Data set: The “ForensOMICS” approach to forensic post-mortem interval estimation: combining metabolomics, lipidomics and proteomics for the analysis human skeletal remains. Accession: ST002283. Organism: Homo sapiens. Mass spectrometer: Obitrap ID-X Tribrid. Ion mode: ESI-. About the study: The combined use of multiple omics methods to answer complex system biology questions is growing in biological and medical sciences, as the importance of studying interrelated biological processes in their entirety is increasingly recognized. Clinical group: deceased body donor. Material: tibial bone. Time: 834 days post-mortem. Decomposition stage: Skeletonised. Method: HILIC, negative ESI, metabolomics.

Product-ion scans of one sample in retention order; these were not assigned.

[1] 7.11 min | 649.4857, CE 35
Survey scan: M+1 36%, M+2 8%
{"ions": [[603.4898, 100], [649.4855, 42], [129.9367, 39], [125.9067, 36], [587.7311, 35], [427.8742, 35], [261.9271, 34], [245.2080, 33], [405.4507, 33], [343.6848, 32], [100.0351, 32], [548.5802, 31], [136.0526, 30], [102.9575, 30]]}

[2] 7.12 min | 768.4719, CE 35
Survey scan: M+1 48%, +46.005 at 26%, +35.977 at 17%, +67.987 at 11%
{"ions": [[112.9848, 100], [180.9718, 11], [413.0056, 7], [641.1524, 7], [460.1503, 6], [210.9989, 6], [192.1982, 5], [125.1229, 5], [140.8811, 5], [119.9482, 4], [98.9257, 3]]}

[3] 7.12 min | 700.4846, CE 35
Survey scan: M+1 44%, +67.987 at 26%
{"ions": [[112.9857, 100], [522.3453, 5], [654.4434, 3]]}

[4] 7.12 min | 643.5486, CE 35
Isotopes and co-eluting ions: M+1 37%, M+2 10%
{"ions": [[597.3702, 100], [507.3198, 88], [465.2715, 70], [463.2719, 34], [300.7414, 28], [464.2730, 26], [502.3589, 22], [597.5258, 21], [440.3557, 21], [180.8828, 19], [146.1412, 19], [521.2576, 18], [166.8047, 17], [117.8814, 17]]}

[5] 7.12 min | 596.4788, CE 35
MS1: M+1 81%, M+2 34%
{"ions": [[122.8606, 100], [541.6456, 94], [363.6667, 92], [507.0559, 90], [403.8029, 85], [388.0804, 83], [103.0140, 80]]}

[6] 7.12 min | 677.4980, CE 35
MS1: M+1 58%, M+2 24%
{"ions": [[677.5000, 100], [96.9593, 3], [631.3152, 2], [191.8283, 2], [160.0203, 1], [567.4679, 1], [191.8181, 1], [110.9033, 1], [166.0679, 1]]}

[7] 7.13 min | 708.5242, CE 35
{"ions": [[324.9994, 100], [294.8537, 88], [236.9755, 80], [121.9011, 73]]}

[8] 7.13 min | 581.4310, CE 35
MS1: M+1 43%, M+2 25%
{"ions": [[581.4314, 100], [104.9532, 20], [535.4864, 19], [443.6761, 13], [175.0619, 12], [537.9564, 12], [123.0222, 12]]}

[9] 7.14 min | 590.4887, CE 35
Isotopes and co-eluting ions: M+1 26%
{"ions": [[590.4889, 100], [99.0004, 51], [84.1001, 48], [538.7065, 47], [196.1746, 44]]}

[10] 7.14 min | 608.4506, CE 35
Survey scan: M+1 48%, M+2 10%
{"ions": [[562.4890, 100], [279.2317, 97], [463.7437, 58], [389.9279, 58], [359.0459, 51], [310.1151, 51], [90.9867, 49], [134.8774, 49], [86.9142, 48], [76.0189, 48]]}

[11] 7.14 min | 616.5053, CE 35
{"ions": [[480.2946, 100], [570.3443, 70], [375.2368, 16], [462.2849, 15], [570.4501, 7], [554.3132, 5], [552.3378, 2], [467.4272, 2], [526.4586, 2]]}

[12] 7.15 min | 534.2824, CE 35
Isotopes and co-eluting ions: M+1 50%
{"ions": [[467.1136, 100], [73.0920, 96], [155.0923, 95], [152.1257, 92], [377.7947, 92], [134.9068, 90], [490.1501, 87], [322.3464, 85]]}

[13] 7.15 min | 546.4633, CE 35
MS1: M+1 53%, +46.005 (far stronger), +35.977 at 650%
{"ions": [[500.3062, 100], [482.2983, 48], [474.7160, 16], [248.3119, 16], [160.8831, 15], [123.0581, 15]]}

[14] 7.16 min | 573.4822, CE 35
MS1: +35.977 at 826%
{"ions": [[527.3392, 100], [272.9341, 76], [541.5176, 73], [123.0158, 71], [146.8846, 62], [164.9264, 58]]}

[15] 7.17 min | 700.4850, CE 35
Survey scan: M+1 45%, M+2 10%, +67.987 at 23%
{"ions": [[112.9856, 100], [522.3450, 5], [654.4424, 4], [480.2973, 2]]}

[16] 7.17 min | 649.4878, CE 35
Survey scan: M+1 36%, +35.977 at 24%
{"ions": [[102.9560, 100], [603.4919, 86], [613.3981, 35], [122.8458, 34], [336.1205, 34], [506.9491, 32], [421.4251, 31], [218.8726, 31], [588.0640, 30], [316.7073, 29], [499.5869, 29], [237.2811, 28], [262.7045, 27]]}

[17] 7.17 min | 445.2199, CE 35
{"ions": [[112.9848, 100], [68.9951, 31], [104.9531, 9], [297.1859, 6], [332.2405, 6], [358.7939, 6], [128.9463, 6], [193.8651, 6], [122.8438, 6], [162.0532, 6], [113.9874, 5], [81.0545, 5]]}

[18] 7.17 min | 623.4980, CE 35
{"ions": [[577.4598, 100], [290.1226, 83], [115.9743, 81], [137.8371, 81], [115.8631, 74], [78.0697, 68]]}

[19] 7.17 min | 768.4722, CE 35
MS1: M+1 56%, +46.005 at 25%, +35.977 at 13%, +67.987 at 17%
{"ions": [[112.9848, 100], [180.9718, 29], [204.9984, 7], [148.0716, 6], [121.9786, 5], [91.9899, 4]]}

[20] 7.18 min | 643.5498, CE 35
{"ions": [[96.9594, 100], [597.3705, 63], [507.3188, 51], [465.2724, 39], [96.9689, 25], [463.2714, 21], [506.3223, 19], [623.2266, 13], [264.7056, 11], [83.9453, 11], [201.2228, 10], [179.0962, 10], [91.9607, 10], [132.0067, 10]]}

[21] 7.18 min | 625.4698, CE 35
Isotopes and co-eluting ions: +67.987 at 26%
{"ions": [[580.5290, 100], [580.3697, 23], [580.2548, 15], [448.1589, 14], [425.8105, 13], [286.2945, 12], [342.7223, 11], [535.2449, 11], [470.3155, 11], [89.9127, 10]]}

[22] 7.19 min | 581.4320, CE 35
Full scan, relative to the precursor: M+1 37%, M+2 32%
{"ions": [[581.4316, 100], [535.4702, 5], [255.2319, 3], [281.2475, 3], [123.0724, 2], [279.2318, 2], [289.9486, 2], [210.7776, 2], [562.5975, 2], [162.1505, 2], [267.2081, 2], [92.0816, 2], [342.8717, 2], [224.2087, 2]]}

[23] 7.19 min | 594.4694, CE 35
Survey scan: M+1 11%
{"ions": [[594.4702, 100], [548.4637, 41], [530.7565, 19], [427.4200, 19], [422.3039, 19], [123.0390, 18], [83.0561, 16], [122.9594, 15], [131.8595, 14]]}

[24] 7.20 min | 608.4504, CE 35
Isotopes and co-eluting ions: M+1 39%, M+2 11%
{"ions": [[562.4896, 100], [280.2351, 43], [282.2506, 40], [279.2326, 33], [454.6840, 32], [514.8938, 31], [297.1673, 29], [85.9282, 27]]}

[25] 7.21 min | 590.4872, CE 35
{"ions": [[587.5338, 100], [590.4863, 98], [141.9182, 93], [316.8243, 83], [163.8285, 81], [278.0200, 78], [341.2830, 74], [174.1230, 73], [344.7792, 72]]}

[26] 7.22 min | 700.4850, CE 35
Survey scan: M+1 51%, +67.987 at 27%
{"ions": [[112.9857, 100], [522.3463, 11], [654.4407, 9], [480.2991, 5], [405.0767, 5], [405.0475, 5], [291.0154, 5], [411.3176, 4], [204.1875, 4], [89.8847, 4], [276.8001, 4], [89.1114, 4], [82.9748, 3]]}

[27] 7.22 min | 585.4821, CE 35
{"ions": [[139.0063, 100], [357.3788, 51], [342.0020, 46], [184.9638, 46], [332.1539, 43], [220.2638, 39]]}

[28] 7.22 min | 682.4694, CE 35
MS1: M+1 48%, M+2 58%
{"ions": [[158.9743, 100], [100.9328, 92], [115.9199, 37], [480.5632, 11], [247.0134, 10], [397.4695, 10], [592.0826, 10], [670.5800, 10], [443.0815, 10], [465.6940, 10], [168.8647, 10], [234.2469, 9]]}

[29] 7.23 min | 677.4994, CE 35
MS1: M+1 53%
{"ions": [[677.5000, 100], [96.9594, 6], [631.3134, 5], [486.0197, 3], [378.8058, 3], [663.5789, 3], [390.7837, 3], [91.1149, 3]]}

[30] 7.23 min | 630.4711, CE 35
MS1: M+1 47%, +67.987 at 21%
{"ions": [[84.0085, 100], [201.8240, 16], [534.7250, 16], [364.9028, 16], [593.9733, 15], [389.8384, 14], [621.5836, 14], [500.5354, 12]]}

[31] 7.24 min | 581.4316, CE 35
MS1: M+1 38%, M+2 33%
{"ions": [[581.4315, 100], [535.4706, 2], [255.2316, 2], [122.9917, 1], [310.3319, 1], [512.2724, 1], [358.1323, 1], [253.2154, 1], [450.3720, 1], [524.7529, 1], [281.2676, 1], [178.9465, 1], [156.0075, 1], [468.0503, 1], [292.8963, 1], [125.0404, 1], [279.2287, 1], [150.9239, 1]]}

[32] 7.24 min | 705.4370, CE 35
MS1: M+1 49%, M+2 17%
{"ions": [[158.9756, 100], [100.9336, 70], [115.9208, 35], [221.1644, 6], [113.0338, 5], [526.2176, 5], [286.8967, 5], [147.1841, 5], [174.7869, 4]]}

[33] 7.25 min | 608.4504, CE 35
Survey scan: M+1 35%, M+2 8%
{"ions": [[337.1636, 100], [562.4872, 85], [280.2346, 53], [414.2814, 50], [243.8088, 48], [132.9250, 48], [247.1329, 44], [160.9040, 43], [407.1087, 42]]}

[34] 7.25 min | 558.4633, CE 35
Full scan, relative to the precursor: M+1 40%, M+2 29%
{"ions": [[558.4626, 100], [223.0371, 56], [172.1609, 47], [212.7860, 45]]}

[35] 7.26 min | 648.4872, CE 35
{"ions": [[570.4494, 100], [602.4871, 77], [526.4612, 42], [612.3899, 24], [480.2926, 23], [481.4022, 20], [252.1925, 17], [483.4159, 16], [363.8416, 14], [97.1015, 14], [447.0528, 14], [162.0524, 13], [288.8376, 13], [467.4269, 13], [114.9497, 12], [98.0176, 12], [390.7584, 12], [227.9498, 11]]}

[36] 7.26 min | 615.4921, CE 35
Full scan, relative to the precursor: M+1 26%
{"ions": [[569.5316, 100], [349.2423, 53], [158.9259, 53], [263.8833, 52], [176.8942, 52], [211.7647, 52], [496.9189, 50], [91.0426, 49], [214.8152, 48], [393.0543, 48], [327.8636, 48]]}

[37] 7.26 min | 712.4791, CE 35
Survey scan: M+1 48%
{"ions": [[158.9755, 100], [100.9336, 88], [115.9208, 30], [287.0821, 20], [347.2984, 19], [126.8530, 17], [347.2089, 17], [100.0344, 16], [329.0551, 15]]}

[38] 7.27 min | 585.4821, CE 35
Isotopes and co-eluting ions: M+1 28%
{"ions": [[139.0061, 100], [353.2114, 37], [389.6829, 35], [345.8666, 34], [116.0433, 34], [503.7449, 34], [75.0312, 33], [373.1178, 33], [298.6913, 32], [344.0479, 31], [95.0224, 31], [86.9561, 29]]}

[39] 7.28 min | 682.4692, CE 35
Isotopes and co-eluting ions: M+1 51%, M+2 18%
{"ions": [[100.9328, 100], [158.9743, 87], [115.9198, 54], [346.6909, 4], [195.9875, 4], [665.6475, 4], [355.6791, 4], [316.1786, 4], [418.8174, 3], [81.1025, 3]]}

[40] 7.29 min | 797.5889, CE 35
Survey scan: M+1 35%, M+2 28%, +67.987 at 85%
{"ions": [[754.5808, 100], [574.5187, 16], [592.5322, 12], [762.6143, 12], [549.2201, 11], [517.5783, 10], [318.0339, 9], [112.9851, 9], [196.7941, 9], [227.1920, 9], [107.9934, 5]]}

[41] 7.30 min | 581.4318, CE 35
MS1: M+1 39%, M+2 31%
{"ions": [[581.4319, 100], [255.2311, 8], [369.0486, 6], [216.8164, 6], [362.7197, 6]]}

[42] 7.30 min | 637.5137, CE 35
{"ions": [[112.9848, 100], [552.4987, 39], [84.0086, 29], [505.3182, 23], [94.9331, 18], [513.6098, 18], [571.2446, 18], [623.2400, 18], [495.1674, 18], [93.0907, 17], [512.5936, 16], [229.8857, 16], [102.9502, 16], [94.0497, 15]]}

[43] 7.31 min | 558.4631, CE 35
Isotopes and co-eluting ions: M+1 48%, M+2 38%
{"ions": [[558.4620, 100], [110.9757, 89], [501.9231, 87], [253.8344, 81], [207.1576, 79], [436.5064, 78], [297.1622, 73], [267.1562, 70], [85.8628, 66]]}

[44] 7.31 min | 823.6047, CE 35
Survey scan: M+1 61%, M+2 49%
{"ions": [[787.6284, 100], [823.6048, 99], [544.4826, 38], [562.4926, 33], [592.5031, 12], [548.4786, 11], [777.5342, 10], [530.4659, 9], [411.2592, 8], [186.1238, 8], [168.1130, 7], [130.0867, 6], [461.4082, 4], [811.9343, 4], [395.9884, 4], [278.0919, 4], [298.2478, 4], [239.0909, 3], [158.9407, 3], [157.0323, 3], [116.0710, 3], [106.0586, 2]]}

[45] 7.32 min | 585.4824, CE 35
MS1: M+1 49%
{"ions": [[173.4033, 100], [139.0061, 23], [173.4124, 15], [170.3927, 14], [227.6229, 12], [213.6847, 11], [122.8921, 11], [97.8436, 10], [114.6299, 10], [196.0918, 10], [105.3604, 10], [192.3373, 10], [139.3470, 10], [173.5054, 10], [74.2459, 9]]}

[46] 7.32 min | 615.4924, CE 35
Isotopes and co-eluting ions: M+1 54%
{"ions": [[122.9081, 100], [343.3044, 99], [549.8580, 99], [505.5641, 85], [285.7359, 77], [160.9963, 72], [112.9853, 67]]}

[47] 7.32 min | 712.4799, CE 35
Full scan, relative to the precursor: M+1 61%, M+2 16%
{"ions": [[100.9336, 100], [158.9755, 97], [115.9207, 68], [122.9282, 14], [220.0583, 10], [156.8539, 9], [112.9853, 9], [178.1231, 9], [265.7950, 8]]}

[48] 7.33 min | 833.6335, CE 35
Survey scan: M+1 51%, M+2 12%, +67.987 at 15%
{"ions": [[787.6281, 100], [544.4821, 31], [562.4917, 22], [592.5029, 13], [530.4659, 9], [548.4772, 7], [392.3877, 6], [168.1130, 5], [411.2577, 4], [130.0862, 4], [186.1234, 3], [298.2487, 3], [787.4556, 2], [116.0710, 2], [185.1642, 2]]}

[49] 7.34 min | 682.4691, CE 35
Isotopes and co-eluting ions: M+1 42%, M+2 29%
{"ions": [[158.9743, 100], [100.9329, 85], [209.1505, 33], [187.1371, 27], [214.8304, 26], [109.8443, 24]]}

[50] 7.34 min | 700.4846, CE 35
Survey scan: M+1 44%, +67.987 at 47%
{"ions": [[267.2333, 100], [255.2325, 47], [399.7550, 27], [482.6837, 25], [272.9749, 23], [99.0304, 20]]}

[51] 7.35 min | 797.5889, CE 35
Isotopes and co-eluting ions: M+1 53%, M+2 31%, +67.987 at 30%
{"ions": [[754.5809, 100], [762.6166, 24], [574.5157, 17], [537.4775, 14], [253.2524, 14], [592.5294, 11], [742.9678, 7], [655.8533, 7], [236.0161, 7], [629.6993, 7], [275.1992, 7], [270.7832, 7], [384.3508, 7], [204.8534, 6], [131.0700, 5], [115.9196, 5], [101.0234, 5], [108.0734, 4], [103.1066, 4]]}
